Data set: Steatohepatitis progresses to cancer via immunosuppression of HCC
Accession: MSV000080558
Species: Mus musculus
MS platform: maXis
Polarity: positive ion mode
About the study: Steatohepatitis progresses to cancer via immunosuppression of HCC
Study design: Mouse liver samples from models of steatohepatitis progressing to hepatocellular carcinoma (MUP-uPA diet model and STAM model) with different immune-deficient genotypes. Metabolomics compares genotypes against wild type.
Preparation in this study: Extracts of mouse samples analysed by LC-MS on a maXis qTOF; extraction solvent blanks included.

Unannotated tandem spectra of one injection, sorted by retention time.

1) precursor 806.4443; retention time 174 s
| Product m/z | I(rel) |
| --- | --- |
| 806.4449 | 999 |
| 804.4248 | 117 |
| 803.4207 | 541 |
| 588.3130 | 121 |
| 517.2866 | 166 |
| 404.1935 | 96 |
| 368.1941 | 92 |
| 333.1589 | 123 |
| 328.1620 | 144 |
| 327.1552 | 109 |
| 318.1908 | 107 |
| 262.1601 | 107 |
| 233.1623 | 300 |
| 226.1148 | 107 |
| 219.1346 | 117 |
| 213.1226 | 113 |
| 186.0875 | 103 |
| 120.0799 | 197 |

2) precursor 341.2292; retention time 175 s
| Product m/z | I(rel) |
| --- | --- |
| 339.1823 | 620 |
| 339.1420 | 423 |
| 305.2101 | 408 |
| 288.2002 | 387 |
| 287.1980 | 416 |
| 269.1859 | 999 |
| 241.1934 | 474 |
| 229.1526 | 693 |
| 228.1263 | 416 |
| 213.1550 | 460 |
| 211.1448 | 387 |
| 195.1041 | 510 |
| 185.1615 | 685 |
| 168.1410 | 365 |
| 166.0874 | 445 |
| 116.0697 | 656 |
| 86.0976 | 795 |
| 84.0448 | 365 |

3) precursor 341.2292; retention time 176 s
| Product m/z | I(rel) |
| --- | --- |
| 339.1510 | 426 |
| 332.2095 | 382 |
| 322.1613 | 513 |
| 293.0805 | 408 |
| 269.1855 | 382 |
| 229.1548 | 443 |
| 229.1265 | 408 |
| 214.1029 | 478 |
| 213.1616 | 547 |
| 189.1215 | 365 |
| 185.1627 | 999 |
| 185.1246 | 400 |
| 139.0732 | 547 |
| 116.0678 | 443 |
| 110.0741 | 417 |
| 104.0523 | 521 |
| 93.0703 | 443 |
| 86.0988 | 730 |

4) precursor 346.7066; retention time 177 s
| Product m/z | I(rel) |
| --- | --- |
| 311.2023 | 193 |
| 285.1873 | 226 |
| 238.0691 | 193 |
| 237.1342 | 539 |
| 229.1548 | 999 |
| 226.0858 | 189 |
| 220.1092 | 267 |
| 201.1196 | 249 |
| 190.1244 | 184 |
| 183.1130 | 203 |
| 167.1091 | 239 |
| 157.1330 | 193 |
| 136.0758 | 189 |
| 131.0834 | 235 |
| 129.1003 | 189 |
| 121.0647 | 212 |
| 120.0801 | 276 |
| 86.0966 | 267 |

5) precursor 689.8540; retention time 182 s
| Product m/z | I(rel) |
| --- | --- |
| 689.8558 | 999 |
| 669.3060 | 188 |
| 530.2563 | 188 |
| 513.2413 | 170 |
| 464.2251 | 201 |
| 378.1972 | 242 |
| 360.1491 | 211 |
| 298.1134 | 170 |
| 274.7248 | 157 |
| 268.1286 | 276 |
| 257.0892 | 177 |
| 247.1500 | 160 |
| 229.1141 | 167 |
| 216.0813 | 174 |
| 199.1179 | 194 |
| 187.1089 | 184 |
| 136.0794 | 228 |
| 120.0798 | 198 |

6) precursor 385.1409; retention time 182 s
| Product m/z | I(rel) |
| --- | --- |
| 383.2150 | 38 |
| 305.1727 | 32 |
| 304.1726 | 185 |
| 303.1689 | 999 |
| 181.1059 | 57 |
| 180.1005 | 759 |
| 124.0754 | 94 |
| 86.0975 | 82 |

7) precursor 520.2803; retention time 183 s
| Product m/z | I(rel) |
| --- | --- |
| 520.2802 | 799 |
| 518.2054 | 257 |
| 518.1702 | 171 |
| 517.2865 | 219 |
| 320.1636 | 371 |
| 315.2069 | 254 |
| 314.2007 | 469 |
| 309.1991 | 165 |
| 236.0547 | 171 |
| 213.1156 | 219 |
| 201.1216 | 812 |
| 180.1025 | 174 |
| 173.1259 | 999 |
| 147.1124 | 209 |
| 136.0747 | 339 |
| 120.0802 | 216 |
| 110.0719 | 193 |
| 86.0977 | 298 |

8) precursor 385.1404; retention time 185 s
| Product m/z | I(rel) |
| --- | --- |
| 383.2919 | 31 |
| 383.2258 | 39 |
| 383.1147 | 34 |
| 304.1697 | 165 |
| 303.1682 | 999 |
| 273.1212 | 70 |
| 260.0623 | 31 |
| 245.1279 | 47 |
| 201.1226 | 61 |
| 181.1026 | 38 |
| 180.1000 | 729 |
| 173.1282 | 91 |
| 126.0559 | 32 |
| 124.0752 | 58 |
| 116.0704 | 75 |
| 86.1004 | 41 |

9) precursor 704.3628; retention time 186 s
| Product m/z | I(rel) |
| --- | --- |
| 704.3579 | 999 |
| 702.2806 | 159 |
| 500.2339 | 167 |
| 476.2144 | 519 |
| 385.1370 | 192 |
| 377.1243 | 162 |
| 365.1723 | 216 |
| 303.1715 | 289 |
| 303.1304 | 194 |
| 276.1315 | 370 |
| 242.9947 | 149 |
| 229.1543 | 203 |
| 201.0864 | 216 |
| 181.0938 | 167 |
| 180.1010 | 332 |
| 173.0925 | 197 |
| 129.1018 | 151 |
| 120.0797 | 340 |

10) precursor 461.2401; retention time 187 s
| Product m/z | I(rel) |
| --- | --- |
| 461.2332 | 500 |
| 459.2609 | 354 |
| 459.2184 | 240 |
| 456.2365 | 146 |
| 441.1004 | 413 |
| 377.1404 | 759 |
| 369.0931 | 304 |
| 359.1277 | 619 |
| 328.1803 | 218 |
| 254.0684 | 193 |
| 236.0595 | 164 |
| 229.1555 | 999 |
| 218.0481 | 175 |
| 205.0954 | 206 |
| 197.1280 | 158 |
| 156.0788 | 154 |
| 136.0762 | 150 |
| 86.0978 | 456 |

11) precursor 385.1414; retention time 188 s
| Product m/z | I(rel) |
| --- | --- |
| 304.1723 | 166 |
| 303.1686 | 999 |
| 245.1311 | 34 |
| 181.1035 | 87 |
| 180.1012 | 632 |
| 138.0901 | 39 |
| 124.0752 | 86 |
| 116.0687 | 69 |

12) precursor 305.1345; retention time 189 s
| Product m/z | I(rel) |
| --- | --- |
| 305.1342 | 999 |
| 303.1694 | 106 |
| 287.1348 | 16 |
| 271.2508 | 15 |
| 271.2070 | 20 |
| 258.1162 | 15 |
| 201.0897 | 30 |
| 181.1019 | 89 |
| 180.1003 | 297 |
| 166.0872 | 26 |
| 163.0928 | 15 |
| 144.0999 | 15 |
| 132.1047 | 22 |
| 130.0680 | 14 |
| 124.0742 | 67 |
| 120.0779 | 32 |
| 116.0672 | 25 |
| 86.0934 | 20 |

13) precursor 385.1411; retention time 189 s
| Product m/z | I(rel) |
| --- | --- |
| 304.1701 | 150 |
| 303.1680 | 869 |
| 273.1218 | 52 |
| 245.1207 | 45 |
| 181.1040 | 162 |
| 180.1010 | 999 |
| 162.0931 | 46 |
| 138.0906 | 61 |
| 136.0716 | 47 |
| 129.1027 | 35 |
| 125.0783 | 35 |
| 124.0742 | 152 |
| 120.0817 | 45 |
| 116.0700 | 102 |

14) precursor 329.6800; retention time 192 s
| Product m/z | I(rel) |
| --- | --- |
| 328.1562 | 153 |
| 328.0923 | 173 |
| 306.6663 | 139 |
| 284.1655 | 121 |
| 255.1422 | 126 |
| 251.1487 | 354 |
| 250.1326 | 272 |
| 248.1823 | 129 |
| 227.1148 | 156 |
| 223.1594 | 242 |
| 201.1223 | 161 |
| 173.1229 | 119 |
| 166.0607 | 334 |
| 132.1011 | 435 |
| 120.0817 | 168 |
| 112.0926 | 111 |
| 110.0691 | 173 |
| 86.0968 | 999 |

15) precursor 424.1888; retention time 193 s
| Product m/z | I(rel) |
| --- | --- |
| 422.6863 | 53 |
| 422.1765 | 74 |
| 347.1709 | 55 |
| 328.1413 | 53 |
| 327.1271 | 72 |
| 310.1733 | 52 |
| 303.1683 | 999 |
| 297.1237 | 49 |
| 280.1861 | 67 |
| 182.0798 | 51 |
| 181.1037 | 115 |
| 180.1007 | 879 |
| 165.0739 | 49 |
| 161.0949 | 55 |
| 136.0756 | 81 |
| 129.0672 | 70 |
| 120.0806 | 138 |
| 116.0717 | 67 |

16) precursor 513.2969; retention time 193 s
| Product m/z | I(rel) |
| --- | --- |
| 513.2967 | 999 |
| 511.2812 | 274 |
| 511.1945 | 186 |
| 498.2874 | 141 |
| 495.2878 | 137 |
| 255.1442 | 168 |
| 229.1535 | 171 |
| 227.1758 | 202 |
| 201.1228 | 175 |
| 199.1779 | 227 |
| 183.1482 | 130 |
| 180.0970 | 198 |
| 171.1114 | 211 |
| 169.1008 | 157 |
| 129.1026 | 218 |
| 126.0195 | 198 |
| 120.0790 | 184 |
| 86.0966 | 303 |

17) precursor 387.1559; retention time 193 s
| Product m/z | I(rel) |
| --- | --- |
| 385.2025 | 37 |
| 385.1324 | 49 |
| 306.1894 | 39 |
| 305.1857 | 187 |
| 303.1671 | 127 |
| 300.1555 | 34 |
| 273.1168 | 46 |
| 245.1245 | 34 |
| 224.1099 | 31 |
| 209.1217 | 34 |
| 181.1018 | 106 |
| 180.1004 | 999 |
| 159.1154 | 32 |
| 130.0485 | 35 |
| 126.0551 | 37 |
| 116.0706 | 38 |

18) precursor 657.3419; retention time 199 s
| Product m/z | I(rel) |
| --- | --- |
| 657.3422 | 999 |
| 655.3787 | 151 |
| 655.3287 | 268 |
| 655.2191 | 131 |
| 654.3342 | 117 |
| 648.8327 | 129 |
| 588.7847 | 117 |
| 522.1622 | 112 |
| 455.2724 | 109 |
| 424.1938 | 171 |
| 303.1697 | 112 |
| 295.0914 | 191 |
| 229.1551 | 330 |
| 200.1851 | 124 |
| 155.0861 | 119 |
| 136.0728 | 131 |
| 120.0817 | 221 |
| 86.0957 | 139 |

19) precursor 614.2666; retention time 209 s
| Product m/z | I(rel) |
| --- | --- |
| 538.2768 | 139 |
| 537.2401 | 86 |
| 536.2371 | 263 |
| 533.3303 | 163 |
| 521.2744 | 83 |
| 520.2719 | 507 |
| 502.2618 | 176 |
| 499.2940 | 163 |
| 498.2923 | 475 |
| 484.2536 | 210 |
| 481.2351 | 122 |
| 480.2763 | 352 |
| 464.2678 | 114 |
| 463.2658 | 241 |
| 462.2655 | 999 |
| 395.2562 | 121 |
| 337.2526 | 262 |
| 148.0033 | 170 |

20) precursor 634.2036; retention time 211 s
| Product m/z | I(rel) |
| --- | --- |
| 554.2466 | 65 |
| 538.2380 | 113 |
| 537.2377 | 207 |
| 536.2341 | 999 |
| 534.2086 | 32 |
| 519.2240 | 52 |
| 518.2272 | 177 |
| 500.2134 | 154 |

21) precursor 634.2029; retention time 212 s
| Product m/z | I(rel) |
| --- | --- |
| 554.2405 | 80 |
| 538.2393 | 56 |
| 537.2358 | 217 |
| 536.2345 | 999 |
| 518.2241 | 64 |
| 501.2123 | 44 |
| 500.2141 | 104 |

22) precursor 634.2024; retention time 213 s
| Product m/z | I(rel) |
| --- | --- |
| 555.2479 | 43 |
| 554.2401 | 138 |
| 539.2281 | 42 |
| 538.2356 | 104 |
| 537.2383 | 324 |
| 536.2328 | 999 |
| 518.2238 | 121 |
| 501.2164 | 57 |
| 500.2115 | 118 |

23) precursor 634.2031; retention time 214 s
| Product m/z | I(rel) |
| --- | --- |
| 555.2467 | 44 |
| 554.2444 | 117 |
| 538.2385 | 103 |
| 537.2354 | 211 |
| 536.2345 | 999 |
| 518.2238 | 86 |
| 500.2096 | 93 |

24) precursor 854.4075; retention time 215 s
| Product m/z | I(rel) |
| --- | --- |
| 809.0027 | 60 |
| 807.9989 | 46 |
| 596.2586 | 40 |
| 516.2930 | 65 |
| 499.2888 | 81 |
| 498.2864 | 456 |
| 482.2711 | 57 |
| 481.2790 | 127 |
| 480.2807 | 398 |
| 478.2591 | 54 |
| 464.2656 | 45 |
| 463.2694 | 320 |
| 462.2670 | 999 |
| 338.2580 | 52 |
| 337.2494 | 186 |
| 319.2418 | 74 |
| 208.0611 | 84 |
| 159.1155 | 40 |

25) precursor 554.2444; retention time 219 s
| Product m/z | I(rel) |
| --- | --- |
| 554.2443 | 999 |
| 551.2802 | 26 |
| 537.2366 | 30 |
| 536.2366 | 191 |
| 519.2262 | 58 |
| 518.2292 | 180 |
| 516.3019 | 31 |
| 501.2193 | 50 |
| 500.2087 | 43 |
| 498.2839 | 82 |
| 480.2772 | 155 |
| 469.2551 | 28 |
| 463.2715 | 48 |
| 462.2652 | 170 |
| 344.1673 | 39 |
| 337.2514 | 61 |
| 159.1225 | 25 |
| 126.0203 | 65 |

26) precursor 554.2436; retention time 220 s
| Product m/z | I(rel) |
| --- | --- |
| 554.2473 | 999 |
| 537.2344 | 68 |
| 536.2334 | 216 |
| 524.2384 | 25 |
| 519.2314 | 52 |
| 518.2247 | 162 |
| 498.2944 | 38 |
| 488.2324 | 29 |
| 482.3132 | 24 |
| 480.2737 | 106 |
| 469.2416 | 27 |
| 464.2835 | 23 |
| 463.2769 | 23 |
| 462.2661 | 96 |
| 337.2549 | 52 |
| 243.1747 | 30 |
| 133.1056 | 23 |
| 126.0224 | 34 |

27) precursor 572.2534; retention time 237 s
| Product m/z | I(rel) |
| --- | --- |
| 570.2795 | 114 |
| 570.2213 | 999 |
| 555.3122 | 112 |
| 555.2609 | 170 |
| 554.2379 | 213 |
| 553.1971 | 132 |
| 552.2075 | 418 |
| 547.2747 | 101 |
| 536.2055 | 162 |
| 534.1986 | 383 |
| 518.1814 | 172 |
| 516.1805 | 180 |
| 501.1671 | 104 |
| 480.2697 | 117 |
| 462.2445 | 165 |
| 355.2691 | 129 |
| 272.8066 | 104 |
| 126.0222 | 119 |

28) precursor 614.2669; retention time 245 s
| Product m/z | I(rel) |
| --- | --- |
| 593.3331 | 544 |
| 563.7715 | 731 |
| 552.2318 | 625 |
| 536.2360 | 919 |
| 520.2717 | 830 |
| 518.2225 | 633 |
| 502.2620 | 999 |
| 498.2813 | 785 |
| 490.2406 | 901 |
| 484.2465 | 936 |
| 463.2745 | 607 |
| 462.2588 | 785 |
| 365.1437 | 705 |
| 343.1633 | 482 |
| 337.2478 | 633 |
| 321.1553 | 696 |
| 131.0829 | 482 |
| 120.0859 | 580 |

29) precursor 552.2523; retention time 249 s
| Product m/z | I(rel) |
| --- | --- |
| 550.3895 | 123 |
| 550.2801 | 204 |
| 550.2126 | 132 |
| 549.3851 | 134 |
| 549.2590 | 116 |
| 535.2463 | 197 |
| 534.2494 | 999 |
| 519.2323 | 106 |
| 518.2268 | 130 |
| 500.2095 | 123 |
| 427.2380 | 157 |
| 409.2325 | 759 |
| 343.1622 | 106 |
| 209.1390 | 134 |
| 137.0574 | 273 |
| 136.0768 | 164 |
| 116.0712 | 123 |
| 86.0989 | 102 |

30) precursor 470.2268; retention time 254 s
| Product m/z | I(rel) |
| --- | --- |
| 470.2279 | 308 |
| 468.3103 | 30 |
| 347.1466 | 32 |
| 346.1463 | 158 |
| 345.1427 | 999 |
| 317.1496 | 49 |
| 304.0449 | 31 |
| 303.0497 | 140 |

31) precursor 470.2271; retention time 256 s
| Product m/z | I(rel) |
| --- | --- |
| 470.2274 | 537 |
| 468.3084 | 38 |
| 468.1981 | 36 |
| 467.2817 | 32 |
| 429.2634 | 30 |
| 347.1473 | 52 |
| 346.1451 | 137 |
| 345.1424 | 999 |
| 317.1474 | 45 |
| 311.2112 | 36 |
| 309.1185 | 31 |
| 303.0484 | 182 |
| 284.1185 | 38 |
| 267.1069 | 45 |
| 227.1445 | 30 |
| 180.1004 | 32 |
| 169.0814 | 36 |
| 163.0615 | 32 |

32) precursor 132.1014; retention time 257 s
| Product m/z | I(rel) |
| --- | --- |
| 132.1039 | 999 |
| 121.9645 | 66 |
| 114.0919 | 125 |
| 86.0957 | 679 |
| 84.0419 | 76 |

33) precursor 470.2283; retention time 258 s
| Product m/z | I(rel) |
| --- | --- |
| 470.2262 | 290 |
| 468.3020 | 74 |
| 467.2774 | 34 |
| 467.2016 | 31 |
| 449.3220 | 37 |
| 431.2970 | 65 |
| 422.3055 | 33 |
| 399.3305 | 32 |
| 347.1620 | 77 |
| 346.1472 | 155 |
| 345.1424 | 999 |
| 337.2165 | 34 |
| 304.0493 | 61 |
| 303.0473 | 174 |
| 287.1376 | 48 |
| 211.1389 | 31 |
| 180.0988 | 36 |
| 159.1154 | 41 |

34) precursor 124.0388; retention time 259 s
| Product m/z | I(rel) |
| --- | --- |
| 124.0380 | 999 |
| 122.0241 | 38 |

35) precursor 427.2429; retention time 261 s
| Product m/z | I(rel) |
| --- | --- |
| 427.2491 | 426 |
| 425.2337 | 205 |
| 425.1963 | 178 |
| 409.2464 | 190 |
| 400.6876 | 182 |
| 373.2784 | 178 |
| 360.1552 | 150 |
| 292.1699 | 178 |
| 281.1118 | 142 |
| 279.2183 | 146 |
| 277.1314 | 158 |
| 276.1265 | 197 |
| 255.0974 | 395 |
| 253.0804 | 178 |
| 251.1778 | 213 |
| 205.0619 | 158 |
| 184.1326 | 276 |
| 165.0912 | 999 |

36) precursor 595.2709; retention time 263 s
| Product m/z | I(rel) |
| --- | --- |
| 595.2709 | 33 |
| 593.3311 | 63 |
| 575.2719 | 44 |
| 574.2552 | 111 |
| 573.2552 | 243 |
| 572.2558 | 999 |
| 555.2450 | 48 |
| 554.2422 | 186 |
| 536.2335 | 135 |
| 518.2192 | 115 |
| 498.2848 | 41 |
| 463.2696 | 58 |
| 462.2609 | 126 |
| 344.1666 | 67 |
| 337.2538 | 88 |
| 319.2399 | 34 |
| 122.0734 | 44 |

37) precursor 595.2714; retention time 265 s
| Product m/z | I(rel) |
| --- | --- |
| 593.3298 | 67 |
| 575.2551 | 61 |
| 574.2526 | 93 |
| 573.2569 | 299 |
| 572.2558 | 999 |
| 555.2397 | 65 |
| 554.2464 | 179 |
| 536.2299 | 62 |
| 518.2266 | 129 |
| 498.2873 | 48 |
| 480.2797 | 52 |
| 463.2702 | 44 |
| 462.2646 | 82 |
| 344.1714 | 61 |
| 343.1630 | 37 |
| 338.2576 | 38 |
| 337.2538 | 47 |
| 126.0223 | 57 |

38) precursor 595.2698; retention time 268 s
| Product m/z | I(rel) |
| --- | --- |
| 593.3273 | 107 |
| 574.2572 | 60 |
| 573.2592 | 256 |
| 572.2545 | 999 |
| 554.2427 | 259 |
| 536.2368 | 87 |
| 518.2213 | 150 |
| 500.2112 | 53 |
| 498.2909 | 63 |
| 480.2755 | 54 |
| 468.2397 | 48 |
| 464.2870 | 56 |
| 462.2668 | 205 |
| 344.1659 | 87 |
| 343.1586 | 51 |
| 337.2488 | 73 |
| 180.1003 | 53 |
| 173.1308 | 47 |

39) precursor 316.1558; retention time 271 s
| Product m/z | I(rel) |
| --- | --- |
| 316.1567 | 999 |
| 298.1424 | 274 |
| 258.1320 | 236 |
| 257.1264 | 141 |
| 256.1344 | 134 |
| 256.1184 | 141 |
| 251.1214 | 116 |
| 231.1143 | 137 |
| 229.1339 | 116 |
| 223.1679 | 127 |
| 219.0234 | 141 |
| 211.1122 | 302 |
| 195.1489 | 151 |
| 194.1565 | 137 |
| 164.1448 | 134 |
| 127.1125 | 289 |
| 123.1130 | 116 |
| 88.0400 | 141 |

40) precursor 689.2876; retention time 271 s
| Product m/z | I(rel) |
| --- | --- |
| 687.3688 | 73 |
| 671.2839 | 60 |
| 593.3275 | 64 |
| 592.3234 | 189 |
| 591.3214 | 624 |
| 590.2991 | 225 |
| 589.2953 | 462 |
| 464.2143 | 145 |
| 397.1015 | 245 |
| 379.0978 | 83 |
| 331.0885 | 61 |
| 305.1906 | 77 |
| 304.1667 | 89 |
| 303.1679 | 205 |
| 300.1387 | 440 |
| 299.1353 | 999 |
| 297.1203 | 64 |
| 180.1008 | 647 |

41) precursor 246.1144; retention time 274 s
| Product m/z | I(rel) |
| --- | --- |
| 223.1474 | 375 |
| 221.0437 | 236 |
| 215.1101 | 257 |
| 203.1720 | 229 |
| 184.0896 | 271 |
| 161.0943 | 347 |
| 159.0463 | 368 |
| 153.9947 | 215 |
| 151.0689 | 680 |
| 147.1175 | 264 |
| 147.0783 | 521 |
| 135.1239 | 222 |
| 135.0812 | 236 |
| 134.0117 | 222 |
| 122.0260 | 999 |
| 105.0710 | 319 |
| 91.0520 | 354 |
| 88.0399 | 937 |

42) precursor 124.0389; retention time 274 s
| Product m/z | I(rel) |
| --- | --- |
| 124.0386 | 999 |
| 80.0495 | 47 |

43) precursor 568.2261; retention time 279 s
| Product m/z | I(rel) |
| --- | --- |
| 546.2102 | 218 |
| 545.2064 | 999 |
| 545.1315 | 51 |
| 543.1920 | 68 |
| 528.2007 | 130 |
| 527.1968 | 637 |
| 509.1929 | 59 |
| 491.1802 | 68 |
| 465.2495 | 117 |
| 448.2453 | 84 |
| 447.2424 | 212 |
| 430.2372 | 49 |
| 429.2287 | 337 |
| 412.2212 | 78 |
| 411.2176 | 347 |
| 393.2086 | 109 |
| 373.2701 | 78 |
| 355.2598 | 51 |

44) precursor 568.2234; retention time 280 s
| Product m/z | I(rel) |
| --- | --- |
| 546.2130 | 307 |
| 545.2068 | 999 |
| 543.1973 | 118 |
| 536.3367 | 92 |
| 528.2010 | 181 |
| 527.1965 | 733 |
| 518.3302 | 125 |
| 509.1901 | 140 |
| 491.1733 | 120 |
| 447.2365 | 207 |
| 430.2383 | 164 |
| 429.2289 | 329 |
| 412.2247 | 226 |
| 411.2195 | 646 |
| 394.2074 | 127 |
| 393.2092 | 221 |
| 379.2952 | 103 |
| 355.2624 | 106 |

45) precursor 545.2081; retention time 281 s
| Product m/z | I(rel) |
| --- | --- |
| 545.2094 | 467 |
| 542.3006 | 155 |
| 542.2556 | 158 |
| 528.2039 | 256 |
| 527.1994 | 391 |
| 447.2362 | 184 |
| 429.3000 | 999 |
| 412.2933 | 168 |
| 412.2349 | 168 |
| 411.2884 | 197 |
| 397.3121 | 214 |
| 355.2636 | 223 |
| 300.1813 | 250 |
| 299.1742 | 660 |
| 297.1581 | 358 |
| 275.1804 | 161 |
| 159.1160 | 253 |
| 121.0639 | 145 |

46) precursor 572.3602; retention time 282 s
| Product m/z | I(rel) |
| --- | --- |
| 572.3598 | 999 |
| 570.2566 | 80 |
| 569.2418 | 158 |
| 547.2106 | 137 |
| 546.2206 | 94 |
| 536.3344 | 145 |
| 528.2034 | 133 |
| 518.3300 | 113 |
| 500.3232 | 124 |
| 430.2309 | 76 |
| 412.2205 | 82 |
| 397.3044 | 94 |
| 379.2995 | 140 |
| 213.1231 | 129 |
| 159.1148 | 74 |
| 147.1160 | 70 |
| 145.0989 | 75 |
| 122.0278 | 158 |

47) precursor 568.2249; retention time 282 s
| Product m/z | I(rel) |
| --- | --- |
| 565.3726 | 124 |
| 546.2061 | 445 |
| 545.2057 | 999 |
| 528.2012 | 250 |
| 527.1967 | 823 |
| 518.3260 | 176 |
| 509.1898 | 111 |
| 488.3080 | 105 |
| 487.3123 | 261 |
| 469.2928 | 179 |
| 448.2397 | 151 |
| 447.2399 | 393 |
| 430.2289 | 129 |
| 429.2275 | 350 |
| 412.2260 | 143 |
| 411.2208 | 640 |
| 393.2062 | 296 |
| 379.2936 | 124 |

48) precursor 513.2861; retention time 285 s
| Product m/z | I(rel) |
| --- | --- |
| 510.1385 | 39 |
| 500.3073 | 31 |
| 466.8054 | 33 |
| 431.2842 | 42 |
| 415.3186 | 61 |
| 414.2659 | 230 |
| 413.2648 | 999 |
| 399.3178 | 34 |
| 398.3121 | 189 |
| 397.3085 | 468 |
| 379.2971 | 38 |
| 319.2331 | 37 |
| 295.2334 | 31 |
| 271.2044 | 46 |
| 229.1594 | 30 |
| 159.1150 | 33 |
| 126.0182 | 36 |
| 83.0872 | 38 |

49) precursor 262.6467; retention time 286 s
| Product m/z | I(rel) |
| --- | --- |
| 261.1350 | 295 |
| 253.8597 | 224 |
| 253.0811 | 192 |
| 251.1457 | 237 |
| 233.1288 | 512 |
| 224.1230 | 999 |
| 205.1260 | 211 |
| 198.0909 | 224 |
| 196.0974 | 205 |
| 175.0491 | 340 |
| 170.0772 | 423 |
| 169.1030 | 250 |
| 161.1407 | 327 |
| 147.1178 | 301 |
| 135.1136 | 346 |
| 133.0990 | 218 |
| 95.0912 | 186 |
| 81.0733 | 403 |

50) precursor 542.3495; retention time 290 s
| Product m/z | I(rel) |
| --- | --- |
| 542.3491 | 999 |
| 540.3523 | 171 |
| 522.3158 | 112 |
| 522.2529 | 147 |
| 506.3197 | 105 |
| 488.3186 | 159 |
| 430.2987 | 183 |
| 429.3020 | 223 |
| 373.2686 | 226 |
| 356.2668 | 141 |
| 253.1940 | 219 |
| 239.1799 | 104 |
| 227.1788 | 105 |
| 211.1454 | 114 |
| 187.1488 | 109 |
| 185.1447 | 114 |
| 159.1151 | 107 |
| 132.1004 | 152 |

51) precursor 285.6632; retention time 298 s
| Product m/z | I(rel) |
| --- | --- |
| 272.1543 | 410 |
| 271.1180 | 102 |
| 263.1468 | 152 |
| 260.1447 | 454 |
| 257.1040 | 100 |
| 251.8617 | 83 |
| 251.1393 | 448 |
| 242.1342 | 287 |
| 233.1305 | 228 |
| 225.1227 | 90 |
| 224.1247 | 999 |
| 215.1198 | 329 |
| 206.1121 | 109 |
| 183.0840 | 90 |
| 178.0904 | 97 |
| 167.0942 | 77 |
| 143.0897 | 92 |
| 81.0716 | 90 |

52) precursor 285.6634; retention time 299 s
| Product m/z | I(rel) |
| --- | --- |
| 283.1707 | 91 |
| 272.1544 | 682 |
| 272.1259 | 133 |
| 263.1445 | 206 |
| 260.1437 | 999 |
| 254.1443 | 101 |
| 251.1363 | 420 |
| 245.1442 | 137 |
| 242.1321 | 386 |
| 235.1252 | 94 |
| 233.1288 | 699 |
| 224.1251 | 698 |
| 216.1229 | 100 |
| 215.1180 | 657 |
| 206.1132 | 97 |
| 197.1060 | 158 |
| 183.1079 | 97 |
| 171.0856 | 100 |

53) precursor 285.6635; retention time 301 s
| Product m/z | I(rel) |
| --- | --- |
| 281.2251 | 93 |
| 272.1240 | 103 |
| 263.1546 | 368 |
| 260.1456 | 332 |
| 254.1394 | 144 |
| 251.1388 | 255 |
| 242.1334 | 582 |
| 236.1296 | 105 |
| 234.1353 | 93 |
| 233.1323 | 847 |
| 225.1271 | 208 |
| 224.1246 | 999 |
| 215.1178 | 665 |
| 211.1130 | 95 |
| 206.1136 | 400 |
| 204.1059 | 123 |
| 131.0006 | 97 |
| 119.0843 | 127 |

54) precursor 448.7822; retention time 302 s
| Product m/z | I(rel) |
| --- | --- |
| 447.2815 | 250 |
| 447.2408 | 771 |
| 437.7759 | 204 |
| 437.2726 | 475 |
| 431.3113 | 207 |
| 430.2301 | 250 |
| 428.2665 | 231 |
| 411.2270 | 280 |
| 410.2566 | 423 |
| 373.2726 | 505 |
| 355.2627 | 999 |
| 184.1140 | 180 |
| 183.1137 | 216 |
| 177.1192 | 186 |
| 171.1159 | 189 |
| 161.1317 | 189 |
| 147.1155 | 195 |
| 145.1017 | 235 |

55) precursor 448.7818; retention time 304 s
| Product m/z | I(rel) |
| --- | --- |
| 447.2360 | 999 |
| 445.2243 | 369 |
| 437.2719 | 630 |
| 430.2404 | 292 |
| 428.2336 | 292 |
| 427.2592 | 342 |
| 427.2124 | 319 |
| 419.2656 | 379 |
| 411.2212 | 459 |
| 410.2495 | 439 |
| 409.2495 | 493 |
| 391.2820 | 319 |
| 389.2696 | 402 |
| 373.2742 | 587 |
| 355.2567 | 979 |
| 353.2451 | 670 |
| 335.2406 | 359 |
| 175.1492 | 319 |

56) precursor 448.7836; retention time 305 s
| Product m/z | I(rel) |
| --- | --- |
| 447.2419 | 897 |
| 445.2229 | 212 |
| 437.7557 | 201 |
| 437.2743 | 312 |
| 436.2704 | 251 |
| 429.2975 | 165 |
| 429.2292 | 588 |
| 419.2604 | 182 |
| 418.2619 | 226 |
| 411.2184 | 207 |
| 409.2490 | 180 |
| 389.2694 | 316 |
| 373.2709 | 354 |
| 371.2515 | 209 |
| 355.2618 | 999 |
| 353.2495 | 314 |
| 271.2036 | 205 |
| 159.1175 | 191 |

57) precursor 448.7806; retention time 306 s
| Product m/z | I(rel) |
| --- | --- |
| 447.2392 | 739 |
| 445.2224 | 249 |
| 437.2760 | 313 |
| 431.3120 | 186 |
| 429.2356 | 362 |
| 428.7715 | 199 |
| 427.2126 | 187 |
| 419.2656 | 472 |
| 418.7555 | 189 |
| 418.2501 | 217 |
| 411.2209 | 227 |
| 410.2515 | 232 |
| 401.2466 | 285 |
| 391.2851 | 469 |
| 389.2742 | 193 |
| 373.2733 | 645 |
| 356.2649 | 260 |
| 355.2630 | 999 |

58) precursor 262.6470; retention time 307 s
| Product m/z | I(rel) |
| --- | --- |
| 261.1370 | 180 |
| 250.1340 | 224 |
| 241.1248 | 759 |
| 232.1230 | 999 |
| 224.1245 | 148 |
| 223.1080 | 204 |
| 221.0733 | 236 |
| 218.1092 | 144 |
| 214.1074 | 519 |
| 205.1041 | 232 |
| 189.0459 | 144 |
| 186.0862 | 140 |
| 173.0914 | 248 |
| 149.8444 | 148 |
| 145.0985 | 208 |
| 142.0707 | 136 |
| 119.0866 | 184 |
| 115.0520 | 208 |

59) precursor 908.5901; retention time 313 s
| Product m/z | I(rel) |
| --- | --- |
| 502.3077 | 54 |
| 501.3048 | 194 |
| 500.3031 | 725 |
| 483.2969 | 34 |
| 482.2923 | 202 |
| 466.2853 | 74 |
| 465.2845 | 281 |
| 464.2829 | 999 |
| 354.1721 | 38 |
| 340.2706 | 39 |
| 339.2678 | 116 |
| 321.2550 | 34 |
| 208.0636 | 43 |
| 126.0201 | 71 |

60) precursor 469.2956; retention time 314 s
| Product m/z | I(rel) |
| --- | --- |
| 458.2885 | 63 |
| 457.7883 | 119 |
| 448.7775 | 74 |
| 448.2468 | 234 |
| 447.2404 | 653 |
| 446.7788 | 379 |
| 446.2781 | 999 |
| 437.7761 | 135 |
| 437.2735 | 361 |
| 432.2781 | 82 |
| 431.2740 | 171 |
| 429.2317 | 244 |
| 411.2205 | 65 |
| 410.2543 | 75 |
| 391.2873 | 111 |
| 373.2729 | 102 |
| 355.2619 | 233 |
| 159.1153 | 108 |

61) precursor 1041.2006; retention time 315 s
| Product m/z | I(rel) |
| --- | --- |
| 838.5524 | 60 |
| 838.0681 | 63 |
| 837.5598 | 275 |
| 837.0596 | 414 |
| 836.5596 | 345 |
| 634.4110 | 50 |
| 633.9202 | 131 |
| 633.4148 | 370 |
| 632.9142 | 735 |
| 632.4112 | 999 |
| 465.2510 | 52 |
| 448.2471 | 39 |
| 447.2402 | 109 |
| 429.2324 | 77 |
| 391.2878 | 32 |
| 373.2726 | 66 |
| 356.2663 | 30 |
| 355.2632 | 97 |

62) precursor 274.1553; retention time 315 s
| Product m/z | I(rel) |
| --- | --- |
| 272.2743 | 130 |
| 272.1561 | 999 |
| 271.0938 | 122 |
| 263.1361 | 248 |
| 262.8805 | 122 |
| 262.8324 | 122 |
| 260.1560 | 135 |
| 250.1324 | 122 |
| 233.1249 | 487 |
| 224.1207 | 721 |
| 215.1145 | 295 |
| 206.1069 | 204 |
| 187.1491 | 117 |
| 186.0866 | 143 |
| 178.0690 | 135 |
| 171.1127 | 126 |
| 147.1144 | 135 |
| 93.0672 | 135 |

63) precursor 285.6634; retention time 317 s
| Product m/z | I(rel) |
| --- | --- |
| 274.1573 | 150 |
| 272.1544 | 999 |
| 263.1487 | 620 |
| 260.1454 | 186 |
| 254.1465 | 279 |
| 245.1378 | 77 |
| 242.1341 | 151 |
| 241.1238 | 84 |
| 236.1346 | 59 |
| 234.1263 | 62 |
| 233.1281 | 496 |
| 224.1230 | 796 |
| 221.0700 | 51 |
| 215.1188 | 474 |
| 206.1104 | 63 |
| 182.0907 | 55 |
| 177.0834 | 69 |
| 135.1144 | 55 |

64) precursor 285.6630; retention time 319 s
| Product m/z | I(rel) |
| --- | --- |
| 274.1540 | 215 |
| 272.1538 | 555 |
| 271.1248 | 123 |
| 263.1506 | 297 |
| 262.1376 | 91 |
| 260.1423 | 120 |
| 254.1457 | 201 |
| 251.1409 | 103 |
| 245.1389 | 126 |
| 242.1308 | 224 |
| 233.1263 | 538 |
| 224.1226 | 999 |
| 223.1155 | 184 |
| 215.1178 | 621 |
| 206.1134 | 190 |
| 205.1054 | 202 |
| 200.1103 | 112 |
| 81.0718 | 177 |

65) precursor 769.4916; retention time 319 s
| Product m/z | I(rel) |
| --- | --- |
| 391.2809 | 95 |
| 373.2730 | 118 |
| 356.2648 | 48 |
| 355.2606 | 163 |
| 280.2330 | 157 |
| 279.2305 | 999 |
| 137.1299 | 35 |
| 95.0864 | 30 |

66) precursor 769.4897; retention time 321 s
| Product m/z | I(rel) |
| --- | --- |
| 409.2963 | 44 |
| 408.2812 | 34 |
| 407.2788 | 84 |
| 391.2811 | 44 |
| 389.2646 | 85 |
| 374.2727 | 37 |
| 373.2722 | 170 |
| 371.2584 | 44 |
| 355.2605 | 175 |
| 353.2479 | 76 |
| 337.2516 | 37 |
| 280.2334 | 208 |
| 279.2303 | 999 |
| 261.2231 | 39 |
| 195.1372 | 32 |
| 137.1312 | 52 |
| 135.1157 | 34 |
| 123.1157 | 40 |

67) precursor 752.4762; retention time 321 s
| Product m/z | I(rel) |
| --- | --- |
| 391.2784 | 32 |
| 346.1852 | 60 |
| 345.1907 | 220 |
| 344.1873 | 999 |
| 327.1780 | 37 |
| 326.1747 | 83 |
| 280.1721 | 32 |
| 240.1480 | 30 |
| 239.1448 | 190 |
| 223.1687 | 96 |
| 222.1836 | 110 |
| 155.1436 | 60 |

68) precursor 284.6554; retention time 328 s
| Product m/z | I(rel) |
| --- | --- |
| 273.1093 | 72 |
| 272.1479 | 77 |
| 271.1429 | 89 |
| 262.1396 | 190 |
| 253.1270 | 149 |
| 250.1289 | 198 |
| 244.1214 | 78 |
| 241.1284 | 433 |
| 233.1292 | 115 |
| 232.1199 | 598 |
| 223.1155 | 999 |
| 220.1078 | 108 |
| 214.1107 | 140 |
| 206.1121 | 110 |
| 205.1095 | 99 |
| 185.0958 | 80 |
| 129.0428 | 77 |
| 126.0253 | 94 |

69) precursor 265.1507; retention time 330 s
| Product m/z | I(rel) |
| --- | --- |
| 263.1481 | 702 |
| 254.1411 | 576 |
| 251.1394 | 275 |
| 245.1390 | 114 |
| 242.1314 | 509 |
| 233.1266 | 703 |
| 232.1145 | 101 |
| 224.1228 | 999 |
| 217.0732 | 183 |
| 215.1194 | 236 |
| 213.1597 | 112 |
| 206.1119 | 210 |
| 203.0976 | 157 |
| 199.0652 | 122 |
| 196.0918 | 98 |
| 183.0834 | 102 |
| 169.0665 | 118 |
| 109.1009 | 107 |

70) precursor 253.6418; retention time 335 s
| Product m/z | I(rel) |
| --- | --- |
| 252.1315 | 122 |
| 251.1396 | 258 |
| 245.1088 | 122 |
| 243.1332 | 93 |
| 242.1342 | 999 |
| 235.8868 | 93 |
| 233.1258 | 425 |
| 233.1005 | 186 |
| 228.1513 | 101 |
| 224.1234 | 590 |
| 219.2046 | 88 |
| 215.1167 | 149 |
| 207.1146 | 85 |
| 201.0643 | 93 |
| 196.0926 | 93 |
| 170.0760 | 199 |
| 161.0797 | 138 |
| 105.0720 | 154 |

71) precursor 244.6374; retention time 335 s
| Product m/z | I(rel) |
| --- | --- |
| 242.1344 | 987 |
| 242.0985 | 65 |
| 233.1290 | 881 |
| 224.1245 | 999 |
| 215.1147 | 137 |
| 212.1030 | 70 |
| 208.1111 | 65 |
| 206.1104 | 121 |
| 203.0978 | 61 |
| 196.0905 | 94 |
| 189.0833 | 82 |
| 181.0865 | 65 |
| 178.1001 | 60 |
| 171.0866 | 70 |
| 169.0685 | 123 |
| 128.0550 | 65 |
| 107.0870 | 84 |
| 83.0879 | 63 |

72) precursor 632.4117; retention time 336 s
| Product m/z | I(rel) |
| --- | --- |
| 632.4158 | 827 |
| 623.9070 | 274 |
| 623.4020 | 282 |
| 614.3987 | 150 |
| 484.2692 | 96 |
| 483.2635 | 243 |
| 466.2532 | 110 |
| 465.2521 | 884 |
| 448.2464 | 117 |
| 447.2393 | 533 |
| 430.2367 | 93 |
| 429.2259 | 340 |
| 411.2192 | 261 |
| 407.2786 | 109 |
| 374.2718 | 101 |
| 373.2732 | 662 |
| 356.2660 | 332 |
| 355.2631 | 999 |

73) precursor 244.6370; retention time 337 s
| Product m/z | I(rel) |
| --- | --- |
| 242.1333 | 820 |
| 235.1335 | 100 |
| 233.1284 | 999 |
| 230.9265 | 118 |
| 224.1236 | 702 |
| 217.0112 | 100 |
| 203.0969 | 126 |
| 197.1074 | 87 |
| 190.0894 | 92 |
| 183.1175 | 116 |
| 177.0893 | 87 |
| 173.1333 | 121 |
| 170.0802 | 168 |
| 165.0749 | 89 |
| 159.0732 | 89 |
| 142.0459 | 92 |
| 136.0458 | 87 |
| 107.0865 | 103 |

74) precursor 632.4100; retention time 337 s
| Product m/z | I(rel) |
| --- | --- |
| 632.4099 | 611 |
| 623.9034 | 134 |
| 623.4091 | 204 |
| 483.2635 | 191 |
| 466.2511 | 149 |
| 465.2540 | 686 |
| 448.2441 | 158 |
| 447.2407 | 447 |
| 430.2361 | 100 |
| 429.2315 | 290 |
| 428.7710 | 95 |
| 428.2678 | 129 |
| 411.2206 | 256 |
| 393.2107 | 91 |
| 373.2715 | 415 |
| 357.2672 | 130 |
| 356.2662 | 259 |
| 355.2628 | 999 |
